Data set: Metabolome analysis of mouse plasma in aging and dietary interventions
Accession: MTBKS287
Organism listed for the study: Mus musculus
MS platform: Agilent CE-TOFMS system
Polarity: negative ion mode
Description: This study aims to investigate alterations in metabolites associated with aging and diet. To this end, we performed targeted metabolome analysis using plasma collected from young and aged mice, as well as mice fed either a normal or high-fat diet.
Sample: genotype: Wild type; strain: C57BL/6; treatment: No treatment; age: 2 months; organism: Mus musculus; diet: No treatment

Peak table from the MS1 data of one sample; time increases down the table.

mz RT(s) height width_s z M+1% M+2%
61.609 1350 1.7e3 8 - - -
58.731 1350 4.2e3 6 - - -
118.248 1350 2.0e3 7 - - -
121.637 1350 1.5e3 5 - - -
58.971 1351 4.3e3 11 - - -
60.568 1351 3.6e3 6 - - -
120.971 1352 2.3e3 7 - - -
77.996 1352 4.3e3 108 - - -
92.481 1352 2.1e3 10 - - -
118.660 1352 1.7e3 4 - - -
150.048 1352 1.5e3 5 - - -
60.405 1353 4.4e3 3 - - -
120.421 1353 4.0e3 6 - - -
60.713 1353 3.1e3 7 - - -
61.120 1354 2.8e3 4 - - -
106.021 1354 1.9e3 16 - - -
118.527 1354 1.6e3 4 - - -
72.995 1354 1.4e3 45 - - -
60.804 1355 3.0e3 5 - - -
92.582 1355 1.6e3 3 - - -
62.085 1355 1.3e3 8 - - -
60.455 1356 4.2e3 6 - - -
118.970 1356 1.7e3 6 - - -
120.172 1356 7.2e3 5 - - -
60.166 1356 6.5e3 7 - - -
118.198 1357 2.0e3 5 - - -
118.141 1357 1.9e3 6 - - -
120.990 1358 2.3e3 3 - - -
121.355 1358 2.0e3 13 - - -
60.482 1358 4.1e3 6 - - -
61.090 1358 3.0e3 8 - - -
106.025 1358 1.7e3 13 - - -
89.027 1358 1.4e3 5 - - -
118.539 1359 1.8e3 7 - - -
61.641 1359 1.5e3 3 - - -
61.554 1360 1.7e3 9 - - -
58.820 1360 4.1e3 4 - - -
60.337 1361 5.0e3 9 - - -
62.031 1361 2.4e3 5 - - -
117.984 1361 1.6e3 4 - - -
60.261 1362 5.6e3 5 - - -
120.498 1362 3.8e3 5 - - -
118.280 1362 2.0e3 5 - - -
60.758 1363 2.8e3 4 - - -
121.560 1363 1.6e3 11 - - -
60.148 1364 7.2e3 9 - - -
60.699 1364 3.2e3 6 - - -
121.194 1364 2.4e3 7 - - -
61.199 1364 2.3e3 4 - - -
144.995 1364 1.9e3 5 - - -
118.653 1364 1.6e3 3 - - -
194.984 1365 2.8e3 16 - - -
60.736 1366 3.0e3 7 - - -
61.208 1366 2.2e3 5 - - -
92.537 1366 1.8e3 5 - - -
118.761 1366 1.6e3 5 - - -
121.842 1366 1.4e3 4 - - -
124.039 1366 1.5e3 7 - - -
92.162 1367 5.7e3 3 - - -
118.508 1367 1.9e3 7 - - -
92.593 1367 1.5e3 7 - - -
92.380 1368 2.6e3 7 - - -
60.958 1368 2.5e3 5 - - -
61.522 1368 1.8e3 5 - - -
92.565 1368 1.7e3 5 - - -
150.043 1368 1.4e3 19 - - -
120.173 1369 7.1e3 8 - - -
144.990 1369 2.3e3 8 - - -
682.027 1369 1.6e3 21 - - -
58.887 1370 4.1e3 7 - - -
106.021 1370 1.7e3 4 - - -
61.335 1370 1.9e3 4 - - -
61.472 1370 1.8e3 10 - - -
121.361 1371 1.9e3 11 - - -
118.793 1371 1.6e3 5 - - -
60.446 1372 4.2e3 7 - - -
58.607 1372 3.6e3 4 - - -
118.299 1372 2.0e3 3 - - -
60.166 1373 6.6e3 13 - - -
120.804 1373 2.6e3 7 - - -
60.184 1374 6.7e3 20 - - -
118.438 1374 1.9e3 7 - - -
61.600 1374 1.6e3 6 - - -
118.761 1374 1.6e3 4 - - -
144.995 1374 2.2e3 5 - - -
61.418 1374 1.9e3 6 - - -
60.749 1375 3.0e3 4 - - -
61.190 1375 2.3e3 5 - - -
294.981 1376 1.9e3 38 - - -
152.063 1376 1.4e3 5 - - -
60.555 1376 3.6e3 5 - - -
61.299 1376 2.1e3 6 - - -
121.445 1376 1.7e3 6 - - -
65.998 1376 1.5e3 15 - - -
120.638 1377 3.2e3 7 - - -
62.028 1377 2.3e3 7 - - -
60.699 1378 3.2e3 5 - - -
61.213 1378 2.2e3 5 - - -
106.021 1378 1.8e3 19 - - -
118.552 1378 1.7e3 5 - - -
89.024 1378 1.4e3 25 - - -
58.686 1379 3.9e3 6 - - -
118.730 1379 1.6e3 5 - - -
58.971 1380 4.2e3 6 - - -
60.184 1380 6.5e3 5 - - -
60.211 1380 6.3e3 5 - - -
92.224 1381 4.1e3 5 - - -
120.830 1382 2.5e3 3 - - -
60.872 1382 2.6e3 5 - - -
60.954 1382 2.5e3 6 - - -
60.401 1383 4.6e3 4 - - -
58.731 1383 4.3e3 11 - - -
120.683 1383 3.3e3 5 - - -
94.991 1383 1.8e3 23 - - -
58.802 1384 4.1e3 5 - - -
92.380 1384 2.7e3 5 - - -
118.609 1384 1.8e3 5 - - -
61.089 1385 3.0e3 5 - - -
118.666 1386 1.6e3 7 - - -
60.166 1386 6.8e3 7 - - -
77.996 1386 4.0e3 3 - - -
92.279 1386 3.8e3 5 - - -
61.481 1386 1.7e3 5 - - -
60.803 1387 2.7e3 5 - - -
60.396 1388 4.6e3 5 - - -
123.993 1388 1.8e3 23 - - -
58.638 1389 3.9e3 5 - - -
60.292 1390 5.6e3 9 - - -
92.335 1390 2.9e3 6 - - -
61.796 1390 1.5e3 5 - - -
344.977 1390 1.4e3 146 - - -
92.458 1390 2.3e3 8 - - -
92.492 1390 2.1e3 6 - - -
682.020 1391 1.6e3 8 - - -
61.920 1391 1.4e3 4 - - -
58.865 1392 4.1e3 5 - - -
682.029 1393 1.6e3 11 - - -
61.938 1393 1.4e3 3 - - -
118.400 1394 1.9e3 3 - - -
106.025 1394 1.8e3 25 - - -
118.894 1394 1.5e3 7 - - -
60.708 1395 3.2e3 7 - - -
61.399 1395 2.0e3 5 - - -
123.989 1395 1.9e3 6 - - -
121.720 1396 1.5e3 7 - - -
91.036 1397 2.3e3 8 - - -
77.022 1397 2.0e3 18 - - -
118.641 1397 1.7e3 4 - - -
92.671 1397 1.5e3 3 - - -
60.337 1398 4.9e3 6 - - -
92.313 1398 3.5e3 13 - - -
60.790 1398 2.9e3 7 - - -
194.988 1398 2.3e3 5 - - -
118.286 1398 1.9e3 6 - - -
120.613 1399 3.2e3 6 - - -
92.593 1399 1.8e3 4 - - -
61.847 1400 1.4e3 10 - - -
150.043 1400 1.4e3 18 - - -
61.828 1400 1.4e3 4 - - -
61.728 1402 1.5e3 7 - - -
58.883 1402 4.1e3 7 - - -
118.780 1402 1.5e3 4 - - -
120.209 1404 6.7e3 5 - - -
92.521 1404 2.1e3 6 - - -
58.954 1404 4.6e3 6 - - -
118.375 1405 2.0e3 9 - - -
60.184 1406 6.6e3 23 - - -
61.345 1406 1.9e3 5 - - -
60.500 1407 3.9e3 6 - - -
121.708 1408 1.5e3 5 - - -
119.930 1408 6.8e3 5 - - -
121.855 1408 1.4e3 5 - - -
58.579 1409 3.2e3 5 - - -
194.988 1409 2.5e3 6 - - -
123.989 1409 1.7e3 17 - - -
294.981 1410 1.8e3 13 - - -
150.048 1410 1.5e3 29 - - -
60.229 1410 5.9e3 4 - - -
682.024 1410 1.7e3 60 - - -
121.740 1410 1.4e3 8 - - -
92.313 1411 3.6e3 14 - - -
106.025 1412 1.7e3 7 - - -
61.682 1412 1.6e3 7 - - -
120.753 1414 2.8e3 9 - - -
92.162 1414 5.6e3 7 - - -
61.463 1414 1.7e3 5 - - -
58.878 1415 3.9e3 5 - - -
120.894 1415 2.5e3 3 - - -
121.521 1417 1.7e3 5 - - -
118.767 1417 1.6e3 6 - - -
119.930 1418 6.7e3 7 - - -
120.281 1418 5.2e3 9 - - -
94.991 1418 1.9e3 23 - - -
60.166 1418 6.8e3 10 - - -
118.109 1418 1.9e3 7 - - -
61.646 1418 1.7e3 5 - - -
92.593 1418 1.6e3 12 - - -
144.995 1419 2.3e3 7 - - -
118.539 1419 1.8e3 6 - - -
119.885 1420 7.1e3 6 - - -
92.190 1420 4.8e3 5 - - -
194.984 1421 2.7e3 5 - - -
60.401 1422 4.8e3 6 - - -
60.681 1422 3.3e3 4 - - -
121.881 1422 1.4e3 5 - - -
118.009 1424 1.8e3 9 - - -
58.758 1426 4.3e3 5 - - -
120.778 1426 2.8e3 5 - - -
121.201 1426 2.1e3 5 - - -
118.628 1427 1.7e3 8 - - -
91.036 1428 2.2e3 5 - - -
92.537 1428 1.9e3 6 - - -
120.964 1428 2.4e3 7 - - -
123.989 1428 1.7e3 8 - - -
119.955 1429 6.6e3 7 - - -
61.090 1430 3.1e3 5 - - -
61.317 1430 1.9e3 8 - - -
58.838 1431 4.1e3 7 - - -
61.645 1431 1.7e3 7 - - -
60.387 1432 4.7e3 7 - - -
60.708 1432 3.2e3 5 - - -
60.845 1432 2.7e3 5 - - -
121.592 1432 1.6e3 5 - - -
65.999 1432 1.4e3 47 - - -
118.426 1432 1.9e3 6 - - -
194.989 1433 2.6e3 19 - - -
61.673 1433 1.6e3 5 - - -
58.558 1434 3.4e3 11 - - -
121.329 1434 1.9e3 5 - - -
118.799 1434 1.6e3 6 - - -
60.360 1435 4.9e3 4 - - -
60.736 1435 2.9e3 6 - - -
121.278 1435 2.1e3 5 - - -
60.229 1436 6.1e3 5 - - -
294.981 1436 2.1e3 37 - - -
121.849 1436 1.3e3 5 - - -
119.975 1437 6.3e3 3 - - -
150.043 1437 1.3e3 19 - - -
120.728 1438 3.1e3 10 - - -
118.704 1438 1.7e3 7 - - -
121.239 1438 2.1e3 7 - - -
106.025 1439 1.8e3 5 - - -
60.166 1440 6.7e3 15 - - -
61.094 1440 3.1e3 5 - - -
123.989 1440 2.0e3 16 - - -
118.172 1440 1.9e3 9 - - -
121.400 1440 1.9e3 9 - - -
61.783 1440 1.5e3 3 - - -
61.856 1440 1.5e3 7 - - -
118.933 1441 1.7e3 14 - - -
61.737 1441 1.7e3 5 - - -
121.509 1441 1.7e3 10 - - -
65.997 1441 1.4e3 18 - - -
92.346 1443 3.0e3 4 - - -
144.991 1443 2.4e3 10 - - -
118.122 1443 1.9e3 6 - - -
59.959 1444 7.3e3 9 - - -
60.184 1444 6.8e3 5 - - -
60.863 1444 2.8e3 3 - - -
120.855 1444 2.7e3 14 - - -
61.244 1446 2.3e3 7 - - -
61.285 1446 2.2e3 5 - - -
118.469 1446 1.8e3 5 - - -
120.600 1447 3.4e3 3 - - -
124.040 1447 1.6e3 18 - - -
60.618 1448 3.4e3 7 - - -
60.963 1449 2.5e3 5 - - -
61.317 1449 2.1e3 9 - - -
118.856 1449 1.6e3 6 - - -
106.021 1450 1.6e3 9 - - -
120.408 1451 4.2e3 3 - - -
58.838 1452 4.2e3 7 - - -
61.144 1452 2.4e3 7 - - -
144.991 1452 2.4e3 32 - - -
72.993 1452 1.3e3 15 - - -
120.172 1452 7.2e3 8 - - -
60.545 1452 3.8e3 5 - - -
60.817 1452 2.9e3 4 - - -
121.881 1452 1.3e3 7 - - -
60.854 1453 2.7e3 6 - - -
61.783 1453 1.4e3 5 - - -
194.988 1454 2.4e3 7 - - -
120.971 1454 2.4e3 8 - - -
121.476 1454 1.8e3 5 - - -
106.025 1454 1.7e3 3 - - -
121.727 1454 1.5e3 7 - - -
120.254 1455 5.6e3 6 - - -
94.991 1455 1.7e3 41 - - -
118.926 1455 1.6e3 3 - - -
120.728 1456 2.9e3 5 - - -
89.024 1456 1.4e3 9 - - -
58.967 1456 4.5e3 9 - - -
124.035 1456 1.8e3 19 - - -
60.872 1457 2.7e3 6 - - -
121.753 1457 1.5e3 5 - - -
58.918 1458 3.7e3 7 - - -
61.618 1458 1.5e3 7 - - -
60.207 1458 6.7e3 6 - - -
60.835 1458 2.7e3 6 - - -
60.894 1458 2.6e3 9 - - -
61.162 1458 2.3e3 5 - - -
118.679 1458 1.7e3 4 - - -
118.970 1459 1.6e3 4 - - -
60.337 1460 5.1e3 5 - - -
92.447 1460 2.3e3 11 - - -
58.642 1461 3.8e3 5 - - -
120.753 1462 2.7e3 8 - - -
61.090 1462 3.1e3 9 - - -
61.112 1462 2.7e3 8 - - -
118.831 1462 1.6e3 8 - - -
61.915 1462 1.5e3 3 - - -
92.627 1463 1.6e3 5 - - -
121.176 1464 2.2e3 4 - - -
92.598 1464 1.6e3 11 - - -
61.595 1465 1.7e3 5 - - -
682.020 1465 1.7e3 21 - - -
92.504 1466 2.1e3 5 - - -
61.340 1466 2.0e3 5 - - -
60.206 1466 6.5e3 5 - - -
61.154 1466 2.4e3 9 - - -
118.629 1466 1.6e3 5 - - -
59.945 1467 7.7e3 6 - - -
194.983 1467 2.6e3 5 - - -
294.982 1467 1.8e3 15 - - -
106.021 1467 1.5e3 4 - - -
119.988 1468 5.8e3 7 - - -
58.811 1468 4.2e3 7 - - -
121.933 1468 1.3e3 5 - - -
118.255 1468 2.0e3 5 - - -
60.917 1469 2.5e3 6 - - -
61.313 1469 2.0e3 5 - - -
118.641 1469 1.7e3 7 - - -
60.595 1470 3.5e3 5 - - -
92.336 1470 3.2e3 5 - - -
61.490 1470 1.7e3 5 - - -
682.029 1470 1.6e3 7 - - -
60.166 1470 7.2e3 42 - - -
60.184 1470 6.6e3 24 - - -
60.727 1470 3.1e3 4 - - -
92.381 1470 2.8e3 5 - - -
120.849 1471 2.7e3 5 - - -
94.991 1471 1.5e3 5 - - -
60.220 1472 5.9e3 5 - - -
58.967 1472 4.4e3 7 - - -
58.972 1472 4.4e3 9 - - -
121.143 1472 2.7e3 10 - - -
60.863 1472 2.7e3 5 - - -
60.935 1472 2.5e3 6 - - -
58.687 1473 4.1e3 5 - - -
58.941 1474 4.6e3 5 - - -
61.089 1474 3.0e3 5 - - -
61.737 1474 1.5e3 7 - - -
62.028 1474 2.3e3 4 - - -
92.190 1475 4.8e3 5 - - -
58.914 1476 4.0e3 8 - - -
120.683 1476 3.0e3 3 - - -
106.021 1476 1.5e3 5 - - -
120.421 1476 4.3e3 6 - - -
118.147 1477 2.0e3 4 - - -
124.035 1477 1.5e3 9 - - -
60.464 1478 4.4e3 5 - - -
118.154 1478 2.1e3 5 - - -
121.534 1478 1.8e3 8 - - -
77.024 1478 1.8e3 10 - - -
60.261 1478 5.7e3 5 - - -
61.659 1478 1.6e3 5 - - -
60.184 1479 6.6e3 18 - - -
134.043 1479 3.0e3 374 - - -
60.881 1479 2.6e3 8 - - -
120.944 1479 2.4e3 6 - - -
106.025 1479 1.6e3 9 - - -
121.855 1479 1.4e3 6 - - -
121.573 1480 1.6e3 11 - - -
120.996 1480 2.3e3 8 - - -
61.208 1480 2.2e3 6 - - -
150.048 1480 1.4e3 12 - - -
118.971 1481 1.8e3 14 - - -
121.611 1481 1.7e3 11 - - -
58.883 1482 4.1e3 4 - - -
194.984 1482 2.6e3 5 - - -
58.477 1482 2.0e3 7 - - -
77.997 1483 4.2e3 45 - - -
58.731 1483 4.2e3 7 - - -
118.476 1483 1.8e3 6 - - -
106.021 1483 1.7e3 9 - - -
194.989 1484 2.6e3 16 - - -
118.602 1485 1.7e3 5 - - -
118.305 1487 1.9e3 9 - - -
118.502 1487 1.7e3 4 - - -
121.701 1487 1.4e3 4 - - -
92.336 1488 3.0e3 7 - - -
144.990 1488 2.4e3 5 - - -
120.651 1488 3.1e3 5 - - -
61.117 1488 2.7e3 10 - - -
60.831 1488 2.7e3 7 - - -
121.348 1488 2.0e3 7 - - -
92.162 1489 5.5e3 7 - - -
58.937 1489 4.6e3 5 - - -
60.618 1489 3.5e3 6 - - -
92.442 1490 2.3e3 7 - - -
